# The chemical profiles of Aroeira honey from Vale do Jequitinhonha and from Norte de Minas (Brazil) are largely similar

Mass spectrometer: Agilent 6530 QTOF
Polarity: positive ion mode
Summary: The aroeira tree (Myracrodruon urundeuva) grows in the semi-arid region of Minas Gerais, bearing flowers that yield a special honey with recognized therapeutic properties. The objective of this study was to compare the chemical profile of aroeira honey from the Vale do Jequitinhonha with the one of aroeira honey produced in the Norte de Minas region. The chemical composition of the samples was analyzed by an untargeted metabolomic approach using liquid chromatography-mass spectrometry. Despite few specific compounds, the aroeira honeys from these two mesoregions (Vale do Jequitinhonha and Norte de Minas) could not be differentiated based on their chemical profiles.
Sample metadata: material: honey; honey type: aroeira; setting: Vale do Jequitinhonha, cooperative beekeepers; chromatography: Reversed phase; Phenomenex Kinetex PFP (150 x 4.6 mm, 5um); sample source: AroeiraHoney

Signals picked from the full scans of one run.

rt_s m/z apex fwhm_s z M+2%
414 329.170 1.8e3 10 - -
414 134.893 1.4e3 37 - -
414 174.056 1.4e3 3 - -
414 365.106 1.1e3 26 - -
414 389.133 1.1e3 2 - -
414 281.050 9.8e2 3 - -
415 234.112 1.9e3 7 - -
415 166.962 1.1e3 4 - -
415 339.157 1.1e3 5 - -
415 136.076 4.0e3 5 1 -
415 194.119 2.8e3 5 - -
415 170.996 1.6e3 36 - -
415 118.066 1.4e3 4 - -
415 382.147 1.4e3 6 - -
415 185.113 1.4e3 11 - -
415 148.040 1.3e3 6 - -
415 231.083 1.1e3 17 - -
415 127.073 1.1e3 27 - -
416 192.065 1.5e3 3 - -
416 401.193 1.4e3 8 - -
416 109.029 1.1e3 14 - -
416 158.060 4.4e3 11 1 -
417 339.153 9.8e2 10 - -
417 543.182 1.7e3 4 1 -
417 140.957 1.4e3 28 - -
417 122.056 1.1e3 18 - -
418 366.214 1.5e3 7 - -
418 234.147 1.3e3 6 - -
418 303.148 1.1e3 7 - -
418 138.964 1.6e3 13 - -
418 313.123 1.0e3 3 - -
419 337.140 1.1e3 7 - -
419 113.964 2.3e3 51 - -
419 294.134 1.7e3 8 - -
419 393.297 1.2e3 20 - -
419 108.081 1.1e3 19 - -
420 145.075 2.0e3 3 - -
420 216.981 1.1e3 9 - -
420 126.968 1.0e3 14 - -
421 391.285 1.6e3 15 - -
421 141.959 1.3e3 23 - -
421 135.043 1.1e3 12 - -
421 149.061 1.5e3 6 - -
421 129.103 9.8e2 8 - -
422 227.126 2.6e3 5 - -
422 176.090 1.4e3 8 - -
422 121.085 1.3e3 5 - -
422 132.102 1.2e3 7 - -
422 206.116 1.4e3 6 - -
422 116.070 9.8e2 6 - -
422 326.162 9.6e2 4 - -
423 122.968 1.8e3 18 - -
423 178.124 1.1e3 11 - -
424 116.931 1.5e3 21 - -
424 414.267 1.0e3 10 - -
424 337.133 1.2e3 3 - -
424 260.093 1.0e3 4 - -
425 105.034 1.2e3 21 - -
425 136.078 1.1e3 8 - -
425 234.147 9.9e2 5 - -
426 289.155 3.3e3 3 1 -
426 441.801 1.3e3 31 - -
426 109.944 1.0e3 4 - -
426 329.141 1.6e3 8 - -
427 135.044 1.4e3 18 - -
427 134.098 1.1e3 3 - -
427 151.089 1.1e3 4 - -
427 501.157 2.1e3 4 - -
427 126.967 9.9e2 3 - -
427 134.942 9.9e2 45 - -
428 243.940 1.1e3 11 - -
428 333.109 1.0e3 6 - -
428 175.919 1.0e3 43 - -
428 107.049 2.3e3 5 - -
428 309.098 1.7e3 5 - -
428 134.061 1.4e3 5 - -
429 297.241 1.9e3 106 - -
429 152.981 1.4e3 37 - -
429 104.058 1.4e3 5 - -
429 276.123 3.2e3 4 1 -
429 193.930 1.4e3 28 - -
429 512.372 1.1e3 5 - -
429 306.133 9.7e2 10 - -
430 185.109 1.4e3 12 - -
430 333.104 1.4e3 12 - -
430 138.962 1.1e3 5 - -
430 303.144 9.9e2 11 - -
430 329.175 1.4e3 3 - -
431 446.202 2.2e3 13 - -
431 223.061 1.1e3 3 - -
431 273.096 1.1e3 10 - -
431 943.990 1.0e3 17 - -
432 121.029 2.8e3 36 - -
432 187.150 1.1e3 11 - -
432 345.110 9.9e2 3 - -
433 299.115 1.4e3 4 - -
433 134.097 1.3e3 17 - -
433 234.151 1.2e3 17 - -
433 144.102 1.2e3 8 - -
433 391.186 1.2e3 5 - -
